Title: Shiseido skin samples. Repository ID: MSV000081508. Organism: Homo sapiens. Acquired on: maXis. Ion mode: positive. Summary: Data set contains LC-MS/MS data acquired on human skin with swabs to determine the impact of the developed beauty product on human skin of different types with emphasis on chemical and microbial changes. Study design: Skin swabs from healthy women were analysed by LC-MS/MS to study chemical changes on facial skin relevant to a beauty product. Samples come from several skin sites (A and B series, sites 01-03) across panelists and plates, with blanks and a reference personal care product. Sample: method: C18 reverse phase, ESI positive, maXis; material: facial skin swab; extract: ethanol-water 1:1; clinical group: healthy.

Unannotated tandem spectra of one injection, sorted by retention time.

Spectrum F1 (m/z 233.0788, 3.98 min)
- 233.0785 / 999
- 192.0891 / 170
- 161.1257 / 96
- 195.0299 / 91
- 119.0933 / 67
- 129.9869 / 32

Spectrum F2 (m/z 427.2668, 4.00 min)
- 427.2691 / 999
- 264.1309 / 409
- 206.1037 / 334
- 153.1033 / 295
- 125.0955 / 276
- 328.1632 / 276
- 365.2354 / 273
- 162.1364 / 248
- 208.0627 / 245
- 416.0195 / 245
- 237.0683 / 242
- 245.0671 / 239
- 189.0422 / 237
- 375.1264 / 237
- 407.2245 / 237
- 416.2198 / 234
- 216.1206 / 228
- 389.1965 / 220

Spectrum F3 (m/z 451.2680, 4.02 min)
- 451.2637 / 999
- 449.2513 / 539
- 335.1846 / 178
- 153.0556 / 145
- 330.1719 / 132
- 449.2055 / 128
- 213.1105 / 127
- 209.1154 / 121
- 264.1667 / 115
- 249.1098 / 112
- 97.0564 / 111
- 133.0865 / 107
- 311.7074 / 107
- 435.1371 / 107
- 428.9814 / 105
- 449.3110 / 104
- 309.1650 / 102
- 270.0615 / 101

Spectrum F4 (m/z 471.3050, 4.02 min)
- 471.3075 / 999
- 261.1069 / 653
- 331.1886 / 398
- 332.2675 / 238
- 466.2776 / 225
- 252.1212 / 220
- 384.7145 / 217
- 371.2148 / 215
- 461.8024 / 196
- 283.1524 / 186
- 400.1715 / 185
- 362.1755 / 176
- 274.8626 / 175
- 376.4084 / 175
- 180.0745 / 171
- 404.9834 / 170
- 397.2336 / 168
- 101.0541 / 165

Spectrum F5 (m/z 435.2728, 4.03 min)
- 435.2735 / 999
- 251.1293 / 231
- 433.2677 / 215
- 426.8144 / 188
- 421.8278 / 159
- 289.1433 / 140
- 328.1708 / 128
- 349.2338 / 128
- 188.0236 / 125
- 219.1066 / 123
- 195.0240 / 122
- 300.2086 / 119
- 341.0862 / 118
- 225.0647 / 114
- 425.4205 / 109
- 281.1320 / 106
- 185.1373 / 105
- 251.0889 / 103

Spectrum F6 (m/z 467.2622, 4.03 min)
- 465.2491 / 999
- 467.2629 / 621
- 251.1313 / 495
- 259.0347 / 390
- 261.1120 / 351
- 371.2170 / 285
- 293.1344 / 283
- 429.8551 / 275
- 346.0220 / 273
- 125.0939 / 266
- 252.1307 / 261
- 183.0587 / 256
- 362.0593 / 256
- 247.0704 / 253
- 428.2322 / 253
- 176.1010 / 249
- 265.1521 / 249
- 279.9958 / 239

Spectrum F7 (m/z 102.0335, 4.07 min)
- 99.5316 / 999
- 79.0206 / 405
- 82.5368 / 242
- 84.9798 / 219

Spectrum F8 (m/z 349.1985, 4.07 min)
- 349.1980 / 999
- 347.2201 / 124
- 286.9638 / 99
- 167.1089 / 94
- 328.8753 / 86
- 163.0695 / 79
- 298.7049 / 78
- 308.9013 / 77
- 242.9045 / 67
- 295.1950 / 66
- 330.3802 / 66
- 278.1986 / 65
- 266.1441 / 64
- 278.9899 / 61
- 284.0590 / 60
- 209.1203 / 59
- 246.1339 / 55
- 251.1267 / 55

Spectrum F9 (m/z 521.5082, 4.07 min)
- 498.4943 / 999
- 507.4966 / 665
- 519.2852 / 659
- 519.3246 / 434
- 363.1602 / 313
- 507.6609 / 296
- 518.2912 / 273
- 251.1019 / 267
- 470.1461 / 261
- 385.1048 / 236
- 256.9687 / 229
- 442.9773 / 225
- 467.9921 / 225
- 290.1759 / 219
- 326.0675 / 219
- 508.0074 / 219
- 223.1548 / 213
- 452.5099 / 211

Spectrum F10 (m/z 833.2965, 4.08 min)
- 833.3033 / 999
- 831.2897 / 723
- 367.1375 / 379
- 172.1031 / 373
- 788.5294 / 356
- 93.0720 / 350
- 325.1588 / 347
- 480.1131 / 335
- 307.9261 / 314
- 586.1266 / 309
- 486.6640 / 288
- 333.0835 / 279
- 635.1949 / 279
- 451.3818 / 276
- 220.0773 / 270
- 421.2195 / 270
- 337.1251 / 267
- 383.2284 / 267

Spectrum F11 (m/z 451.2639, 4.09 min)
- 451.2639 / 999
- 449.2478 / 446
- 309.1610 / 141
- 133.0886 / 122
- 233.0681 / 119
- 327.1949 / 118
- 221.1519 / 117
- 335.2100 / 96
- 376.2208 / 91
- 430.8315 / 89
- 243.0172 / 87
- 438.2172 / 84
- 404.2097 / 82
- 315.1664 / 81
- 266.1756 / 78
- 449.3003 / 78
- 405.1958 / 74
- 177.0495 / 70

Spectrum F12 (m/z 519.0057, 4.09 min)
- 507.4915 / 999
- 498.4939 / 491
- 517.2755 / 475
- 517.3145 / 418
- 517.2352 / 315
- 166.1021 / 294
- 291.1602 / 242
- 89.0585 / 234
- 261.1060 / 217
- 360.0124 / 215
- 398.8538 / 211
- 461.8334 / 209
- 506.1015 / 209
- 510.4909 / 209
- 133.0918 / 207
- 454.9399 / 205
- 507.9992 / 203
- 431.9142 / 199
